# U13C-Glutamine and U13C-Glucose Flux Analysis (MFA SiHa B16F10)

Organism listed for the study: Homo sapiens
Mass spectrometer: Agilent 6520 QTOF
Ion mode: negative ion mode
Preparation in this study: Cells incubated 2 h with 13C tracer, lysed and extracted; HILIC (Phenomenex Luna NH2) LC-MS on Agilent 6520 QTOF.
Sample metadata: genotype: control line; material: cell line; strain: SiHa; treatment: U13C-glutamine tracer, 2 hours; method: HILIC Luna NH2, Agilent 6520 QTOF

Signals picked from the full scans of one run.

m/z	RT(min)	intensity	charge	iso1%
192.066	11.95	1.1e3	-	-
217.029	11.97	1.1e3	-	-
271.153	11.97	1.1e3	-	-
706.833	11.99	1.2e3	-	-
646.823	11.99	1.1e3	-	-
152.030	12.00	1.6e3	-	-
196.054	12.00	1.5e3	-	-
386.941	12.00	1.3e3	-	-
258.986	12.02	3.5e3	-	-
626.892	12.02	1.2e3	-	-
208.071	12.02	1.2e3	-	-
652.858	12.02	1.1e3	-	-
384.952	12.04	1.4e3	-	-
486.890	12.04	1.0e3	-	-
516.950	12.05	3.0e3	-	-
418.908	12.05	1.4e3	-	-
468.939	12.05	1.3e3	-	-
180.952	12.05	1.1e3	-	-
359.099	12.05	1.0e3	-	-
183.005	12.07	1.4e3	-	-
544.913	12.09	1.6e3	-	-
396.960	12.09	1.2e3	-	-
271.150	12.09	1.2e3	-	-
710.890	12.09	1.0e3	-	-
486.878	12.10	9.9e2	-	-
255.233	12.12	2.3e3	-	-
150.080	12.14	1.4e3	-	-
556.943	12.14	1.3e3	-	-
329.987	12.15	1.9e3	-	-
386.936	12.15	1.6e3	-	-
150.077	12.15	1.1e3	-	-
265.147	12.17	1.6e3	-	-
384.951	12.17	1.6e3	-	-
253.020	12.17	9.9e2	-	-
178.057	12.19	1.1e3	-	-
224.019	12.20	1.2e3	-	-
604.912	12.20	1.0e3	-	-
526.978	12.20	1.0e3	-	-
331.268	12.20	1.0e3	-	-
474.938	12.22	1.7e3	-	-
